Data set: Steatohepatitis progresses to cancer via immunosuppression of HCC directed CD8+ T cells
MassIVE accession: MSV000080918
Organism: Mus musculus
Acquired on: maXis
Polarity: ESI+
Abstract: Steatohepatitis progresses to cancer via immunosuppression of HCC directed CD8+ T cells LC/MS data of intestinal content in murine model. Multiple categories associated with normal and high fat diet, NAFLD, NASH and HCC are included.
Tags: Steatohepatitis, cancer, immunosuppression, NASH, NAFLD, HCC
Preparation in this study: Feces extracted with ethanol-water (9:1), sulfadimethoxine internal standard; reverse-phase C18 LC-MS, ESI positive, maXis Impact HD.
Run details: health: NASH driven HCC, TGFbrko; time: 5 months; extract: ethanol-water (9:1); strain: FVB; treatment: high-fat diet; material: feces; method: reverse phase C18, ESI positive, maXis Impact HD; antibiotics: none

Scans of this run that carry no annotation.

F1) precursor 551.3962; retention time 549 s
549.3668,24
549.3120,8
548.3723,8
393.2330,7
376.2592,6
375.2587,8
374.7633,31
374.2604,100
355.2149,12
339.2202,5
337.2077,14
313.2746,8
304.1542,8
269.1152,15
197.1221,10
187.1487,7
187.1135,7
184.0756,24
177.1622,6
137.0975,5
131.0014,10
95.0870,6

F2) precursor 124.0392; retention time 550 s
124.0397,100
110.0384,4

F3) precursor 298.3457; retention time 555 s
298.3419,100
296.2680,18
285.1536,18
265.2578,10
261.2258,9
259.0736,11
258.2856,8
252.0961,10
234.1059,10
228.9708,8
225.0590,13
205.0979,8
194.1585,9
173.9200,12
167.1254,15
156.0365,8
140.0252,10
133.1025,14
115.0749,10
113.1357,9
99.0813,9
95.0870,10

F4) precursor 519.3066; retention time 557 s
519.3062,100
517.3590,25
516.4240,5
516.3676,20
504.4118,7
499.3692,8
498.3206,6
477.3363,6
466.2802,6
427.2574,6
407.3144,9
374.2450,10
355.2092,6
337.2064,6
252.0272,11
251.0275,13
223.1631,6
194.9993,24
181.0859,6
179.0058,7
176.9923,12
163.0082,6

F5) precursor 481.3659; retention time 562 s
481.3612,100
479.3876,10
479.3473,8
478.4147,6
473.7989,4
435.2611,4
398.3580,5
384.7537,4
349.2316,5
299.0655,6
283.1829,4
267.0050,6
257.1709,5
249.1852,4
249.1249,6
225.0384,4
223.0649,4
173.1566,4
169.0740,5
151.1148,4
121.0686,4
93.0704,4

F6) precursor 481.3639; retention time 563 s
481.3670,100
479.3539,28
479.2780,13
444.2380,7
378.7839,7
373.6907,9
352.2783,7
339.2706,8
335.2885,8
333.2708,6
319.0976,7
313.2522,9
299.0620,10
263.1391,7
262.1518,7
258.1610,10
235.1281,7
203.0779,8
193.1600,10
179.0730,26
142.0816,7
84.0838,16

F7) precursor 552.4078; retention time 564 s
552.4014,100
550.4014,15
549.3640,12
543.8838,8
536.3398,14
535.4009,10
534.3144,11
531.3633,9
517.3860,10
449.3071,9
382.3328,10
370.3436,20
369.3331,14
279.2345,15
267.0580,12
184.0726,92
155.1040,10
155.0073,9
131.0683,26
125.0007,15
110.0663,8
104.1084,10

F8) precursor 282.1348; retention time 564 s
282.1326,33
275.1424,7
265.1388,7
264.1209,7
259.1308,10
253.1303,8
252.1263,100
252.1027,15
243.1077,8
242.1259,9
241.1205,26
237.0967,9
226.1144,9
222.1126,27
219.2211,14
215.1046,16
214.1026,12
199.0823,10
196.0696,7
149.1318,15
111.0957,7
83.0882,7

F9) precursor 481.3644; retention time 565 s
481.3651,100
479.3462,23
479.2821,5
479.2460,8
478.3832,7
478.3322,11
465.7810,5
440.6900,5
416.3243,6
415.2836,7
405.7858,6
339.2824,6
261.1405,8
245.2014,6
244.1011,5
225.2180,5
208.0359,5
203.1479,5
170.0104,6
164.1481,5
139.1142,5
85.0299,5

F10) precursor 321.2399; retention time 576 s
321.2381,100
317.2001,5
303.2758,5
299.1838,10
291.1772,9
251.1330,5
247.2446,6
247.1903,7
202.1437,8
189.1307,5
161.0062,6
135.0829,7
126.0286,7
114.0922,5

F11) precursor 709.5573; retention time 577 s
707.4926,5
381.2888,8
380.2806,20
379.2824,98
354.2678,24
353.2655,100

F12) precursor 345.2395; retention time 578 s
345.2381,100
343.2794,7
343.1879,7
326.2443,5
314.2650,4
314.2077,5
313.2708,5
311.2197,6
307.1816,6
300.2917,12
298.1126,5
248.2320,4
247.0226,6
225.1231,6
224.0726,5
199.0279,4
189.1208,6
143.0839,6
122.0725,5
99.0827,5
85.1028,5
75.0454,10

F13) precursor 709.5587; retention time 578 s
380.2841,18
379.2803,79
363.2654,5
354.2681,18
353.2655,100

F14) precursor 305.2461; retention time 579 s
305.2437,100
287.2362,14
284.6848,19
269.2345,14
235.1662,15
222.1520,15
221.1506,15
207.1346,18
193.1613,14
193.1208,13
181.1137,18
177.1620,23
167.1109,15
161.1338,16
147.1192,29
143.0842,20
123.1187,13
122.1052,20
121.1044,30
93.0706,22
91.0545,16
81.0657,14

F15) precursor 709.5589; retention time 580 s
380.2835,15
379.2808,70
355.2687,4
354.2697,24
353.2651,100

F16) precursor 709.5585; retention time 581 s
380.2839,23
379.2794,81
354.2676,28
353.2648,100

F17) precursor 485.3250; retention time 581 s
485.3265,100
483.3730,38
483.3046,16
482.3777,7
468.3502,2
384.3464,3
324.3705,2
322.2691,4
321.2712,8
314.2691,2
302.1998,3
292.2083,2
290.1850,4
271.1593,2
267.2051,3
231.0974,3
197.0825,10
191.1042,7
189.1204,3
149.8245,2
147.1183,2
138.0644,4

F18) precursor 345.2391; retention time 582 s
345.2379,100
343.1923,14
343.1562,2
327.2038,2
305.2502,5
287.2397,2
265.2491,3
234.9080,2
221.1520,3
215.0551,3
186.0321,2
171.9009,2
153.1220,3
152.0920,3
151.1110,2
145.0263,2
131.0072,2
121.0944,2
120.0901,3
105.0327,3
104.9828,2
97.0986,2

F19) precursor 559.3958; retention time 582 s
559.3967,100
557.3777,55
557.3204,7
556.4406,5
556.3651,10
556.3312,6
556.2815,4
541.3768,5
504.2469,5
501.3279,23
457.3069,4
441.3673,4
432.2208,4
430.2687,6
410.6527,4
347.2542,6
207.1363,7
191.1181,4
182.1282,5
107.0872,7
104.1070,10
86.0980,8

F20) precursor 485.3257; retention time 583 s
485.3258,100
483.3806,54
483.3058,17
482.3677,7
482.3160,3
418.5102,3
348.2611,3
321.2734,13
290.1837,5
275.1902,3
262.1526,5
237.1127,4
234.0517,3
233.0762,5
205.0817,3
191.1036,9
189.1291,4
182.0583,3
151.0774,4
147.1181,5
111.1254,3
98.9863,3

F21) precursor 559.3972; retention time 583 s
559.3938,100
557.4565,6
557.3812,50
556.4572,4
556.3759,7
543.3944,5
541.3857,3
502.3333,4
501.3329,28
501.2910,4
499.3254,4
497.4089,4
430.2705,4
417.2305,3
379.2801,3
337.2038,3
329.2469,3
278.1559,3
191.1413,3
129.0675,4
127.0215,4
86.0988,3

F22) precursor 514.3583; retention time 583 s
514.3577,100
512.4423,8
512.3410,16
512.2988,8
511.4246,21
511.3386,45
493.3777,7
493.3082,8
477.3265,10
473.3298,8
440.7935,9
376.2732,9
363.2586,8
317.1998,8
302.2230,8
262.1570,9
235.0952,9
234.0853,20
233.0760,9
231.1688,10
219.1715,9
163.0704,11

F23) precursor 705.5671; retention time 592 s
703.5704,18
380.2851,11
379.2809,41
376.7765,7
376.2794,5
351.2946,13
350.3017,65
349.2706,100
349.2104,10
185.0761,5
184.0725,24

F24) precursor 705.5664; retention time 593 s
703.5703,14
380.2879,14
379.2811,57
376.2721,7
352.3067,5
351.3045,22
350.3004,100
349.2715,99
184.0712,38

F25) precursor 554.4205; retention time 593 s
554.4240,37
552.4222,20
552.3865,16
551.3817,44
551.3456,18
539.4609,12
539.3684,15
538.4627,11
413.2625,13
398.3647,11
379.2781,12
376.7752,95
376.2742,100
340.2231,13
339.2169,32
321.2057,12
295.0922,13
244.1477,38
229.1418,10
223.0436,13
159.1017,21
121.1025,18

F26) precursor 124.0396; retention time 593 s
124.0398,100
106.0303,3

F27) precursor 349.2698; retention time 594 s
349.2699,100
347.3424,6
347.2455,11
330.2053,5
320.2895,4
307.2570,4
295.2018,6
283.2065,4
260.1733,5
197.2281,4
187.1191,8
177.0573,5
175.1139,5
159.0729,5
151.0958,11
149.0951,6
119.0877,10
107.0831,4
106.0652,5
105.0316,4
98.9782,4
97.1046,8

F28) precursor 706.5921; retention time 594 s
704.5881,5
703.5743,7
380.2855,7
379.2805,53
351.3035,27
350.3011,100
349.2724,28
185.0785,4
184.0713,31

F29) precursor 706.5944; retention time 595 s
704.5809,8
703.5775,14
703.4595,4
380.2858,11
379.2780,49
352.3042,5
351.3058,23
350.3002,100
349.2686,34
184.0717,36

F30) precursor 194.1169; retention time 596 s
194.1154,100
178.0932,12
153.9904,7
135.1236,5
135.0436,14
120.0816,7
111.1161,13

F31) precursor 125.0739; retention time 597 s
116.9713,86
108.0450,55
84.9608,100
83.0609,86
80.0538,93

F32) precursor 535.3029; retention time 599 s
535.3021,100
533.3809,11
533.3214,5
532.3613,8
532.2760,3
501.3804,1
486.4799,2
484.3872,2
411.1716,1
397.3723,1
369.3066,1
327.1690,2
297.1356,1
283.1322,2
282.2863,2
265.1983,2
223.8448,2
221.1561,3
183.1486,1
142.0254,2
123.1160,1
120.0884,2

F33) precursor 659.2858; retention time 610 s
659.2879,100
657.4661,5
657.4109,1
656.5222,1
656.4566,1
639.3141,3
637.2985,1
583.2509,2
582.5168,1
516.2543,1
502.3873,1
363.2189,1
356.2929,1
349.0099,1
345.2038,2
344.2713,1
340.2900,6
339.2870,20
336.2788,2
188.1006,1
165.0198,1
137.9155,1

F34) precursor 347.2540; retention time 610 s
347.2554,100
345.2892,3
345.2419,5
345.2081,4
345.1559,5
328.7542,3
324.6988,5
316.2503,4
311.2903,3
285.0671,3
232.0740,3
227.1266,5
211.1290,4
207.1810,3
184.0764,3
181.1344,4
176.0746,4
168.9828,3
166.9910,3
159.0148,5
109.0991,4
81.0714,4

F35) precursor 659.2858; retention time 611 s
659.2875,100
657.5222,1
657.4661,1
657.4294,1
657.3677,1
656.4597,1
655.4406,1
640.3143,1
639.3101,2
638.3226,1
583.2411,1
495.2762,1
391.1629,1
345.2083,1
340.2891,6
339.2851,11
217.1140,1
151.1110,1

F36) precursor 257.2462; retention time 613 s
257.2465,100
231.0940,5
213.2321,3
212.1080,5
201.1831,5
186.0497,5
183.1153,7
178.0829,6
164.0784,6
131.0843,4
123.1151,8
121.1023,9
117.0909,5
104.0759,7
103.0821,4
97.0638,8
89.0610,10
86.0950,7
85.0987,7
83.0897,10

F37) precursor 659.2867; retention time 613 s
659.2874,100
341.2914,4
340.2889,31
339.2856,79

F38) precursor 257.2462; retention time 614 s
257.2437,100
229.1333,4
217.0695,4
215.2036,4
215.1134,4
195.1698,5
189.1164,3
177.1627,5
169.1970,5
159.1361,3
149.1164,4
125.1332,5
117.0898,3
111.1160,6
103.0672,4
99.1174,4
95.0844,4
89.0597,7
84.0842,10
83.0871,4
83.0506,6
75.0439,6

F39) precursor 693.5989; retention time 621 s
366.3030,10
365.3000,59
364.2864,5
363.2864,14
352.2889,23
351.2853,100

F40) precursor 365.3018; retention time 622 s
365.3007,100
363.3750,3
363.2877,59
363.2319,5
363.1856,15
363.0725,3
348.2712,3
347.3183,3
344.0977,3
340.2238,4
339.2742,4
334.3136,3
313.0182,4
311.2810,3
287.1017,3
256.1432,3
224.1696,5
199.0230,3
168.9994,3
158.1093,4
140.9944,5
81.0716,3

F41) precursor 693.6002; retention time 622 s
366.3049,12
365.3007,49
364.2901,5
363.2833,12
352.2877,25
351.2852,100

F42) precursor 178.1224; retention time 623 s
178.1206,100
148.1231,13
131.0049,8
119.0498,18
107.0892,11

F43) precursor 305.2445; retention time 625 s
305.2433,100
263.1691,8
244.8776,6
154.1655,10
151.1346,10
149.1394,11
149.1061,14
138.0913,8
136.1216,8
121.1034,6
113.0594,9
106.0630,12
101.0603,12

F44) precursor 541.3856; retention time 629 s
541.3837,100
539.3704,31
539.3225,5
538.4886,4
538.4221,6
538.3494,7
527.4122,3
525.3882,3
389.3419,3
372.1021,3
355.0646,5
333.3261,3
288.0067,3
283.2625,5
264.2637,3
262.1529,4
247.1312,3
225.0447,4
203.1375,3
189.1062,3
136.0634,3
86.0980,4

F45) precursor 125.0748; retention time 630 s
116.9618,57
96.0452,67
83.0874,100
80.0528,70
78.0364,43

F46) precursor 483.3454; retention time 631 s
483.3429,100
481.5076,3
481.3640,57
481.2905,3
480.3498,4
480.3165,5
463.3769,5
435.8040,3
405.3285,3
396.2849,3
260.1056,3
137.1300,3
104.1120,3

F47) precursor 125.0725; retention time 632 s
115.9647,90
96.0506,87
95.0244,100
81.0344,87
78.0362,73

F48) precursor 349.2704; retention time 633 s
349.2701,100
347.2435,1

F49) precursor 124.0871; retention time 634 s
124.0864,100
115.9622,8

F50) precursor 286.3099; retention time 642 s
286.3071,100
284.2920,6
274.0469,8
248.2426,7
247.1112,6
242.0863,7
169.0044,6
161.1053,7
130.8356,4
112.0683,8
87.1096,8

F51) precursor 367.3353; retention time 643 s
367.3304,100
365.1910,32
365.1007,14
350.3071,19
297.1100,20
252.0677,15
235.1036,16
213.1651,13
207.2126,13
192.9973,14
189.0107,19
171.1133,13
171.0267,14
163.0090,13
161.1387,15
147.1162,19
145.0996,17
135.1182,14
133.1009,14
119.0879,21
99.1178,13
81.0764,18

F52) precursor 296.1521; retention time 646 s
296.1512,9
265.1295,5
264.1255,36
257.2649,16
256.2631,100
253.1307,5
252.1225,18
243.1202,15
242.1298,9
241.1205,18
234.1164,5
229.1205,10
226.1021,4
223.1223,13
222.1139,8
215.1082,6
207.0922,4
201.0937,6

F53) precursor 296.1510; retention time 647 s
296.1510,40
287.1450,5
266.1413,8
265.1282,7
264.1237,69
257.2647,15
256.2625,100
253.1289,8
252.1246,40
243.1178,32
242.1316,7
241.1249,37
234.1147,4
223.1220,33
222.1183,14
215.1063,9
200.0838,6

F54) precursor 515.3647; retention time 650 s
515.3682,100
513.3536,89
512.3177,7
481.2950,6
480.2965,10
404.9027,8
403.2985,9
382.2816,9
332.2590,6
316.1733,6
307.2618,7
298.2573,7
292.2041,6
235.0819,6
234.0884,9
192.9548,9
191.1121,6
185.9856,7
175.1121,7
160.0803,6
109.1044,7
87.0279,8

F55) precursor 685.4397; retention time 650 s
685.4384,100
683.5857,6
683.4984,9
683.4021,8
682.6434,6
668.4457,5
666.4941,6
618.8141,5
617.7232,5
617.3384,12
612.6917,9
612.0360,5
611.6950,13
611.3552,8
471.0917,4
400.3635,5
397.1859,6
369.2766,6
284.1356,5
203.1212,5
187.1461,5
86.0982,8

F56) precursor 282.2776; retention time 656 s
282.2758,100
280.2615,12
264.2744,11
263.1958,12
239.9681,9
233.8978,11
195.1290,12
191.8688,16
189.8771,10
180.1723,9
152.1417,9
138.1183,13
124.0989,11
123.1166,12
121.0263,9
109.0230,6
107.0847,18
105.0431,6
86.0636,9
85.1018,9

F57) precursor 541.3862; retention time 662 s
541.3862,100
539.5883,4
539.3732,21
539.3088,3
538.4186,6
523.3607,5
521.4188,3
429.3766,3
315.7753,4
290.1776,5
285.2522,4
284.2879,4
283.1735,3
279.0885,4
265.2633,5
219.1740,6
214.1569,3
203.1448,4
191.1005,8
189.1247,4
165.0924,4
151.1087,3

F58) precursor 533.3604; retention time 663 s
533.3583,100
531.4250,8
531.3616,17
530.4750,4
505.3620,5
492.3378,4
436.3517,4
335.2673,5
318.2177,6
301.2155,5
285.0071,7
263.2036,5
254.1226,14
253.1172,29
249.1936,4
245.2232,5
239.1385,5
209.1689,4
193.0787,4
177.0122,5
155.1085,4
133.0977,5

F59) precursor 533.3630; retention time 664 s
533.3588,100
531.3962,8
531.3577,6
531.2913,3
530.3885,4
519.3960,3
515.3916,2
505.3534,4
479.4511,2
403.2944,2
301.2207,3
284.9604,2
255.1391,4
254.1255,16
253.1184,56
211.1145,2
210.0648,5
201.0867,2
200.9512,3
79.0579,3

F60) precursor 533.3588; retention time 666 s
533.3624,100
531.4355,8
531.4042,7
531.3537,10
530.4314,6
505.3591,3
491.2825,3
374.2734,3
373.2882,4
369.0180,4
364.3088,7
321.0397,3
318.2187,5
299.2721,4
287.2621,3
283.2800,3
254.1211,7
253.1190,33
204.0330,3
180.1474,3
137.1314,3
109.1025,4

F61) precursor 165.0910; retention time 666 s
165.0923,100
148.0828,9
137.0973,18
135.8919,5
133.9725,11
125.0861,12
125.0736,11
124.0847,23
120.0799,24

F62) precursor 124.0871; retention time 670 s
124.0872,100
124.0400,93
123.9707,4
123.0902,11
123.0554,8

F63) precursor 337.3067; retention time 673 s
337.3091,56
335.3024,100
318.2982,35
317.2945,100
298.3071,22
295.1339,4
275.2676,6
238.0722,4
225.1281,4
197.2301,4
190.8901,5
177.1392,7
149.1080,10
122.0850,9
86.1038,4
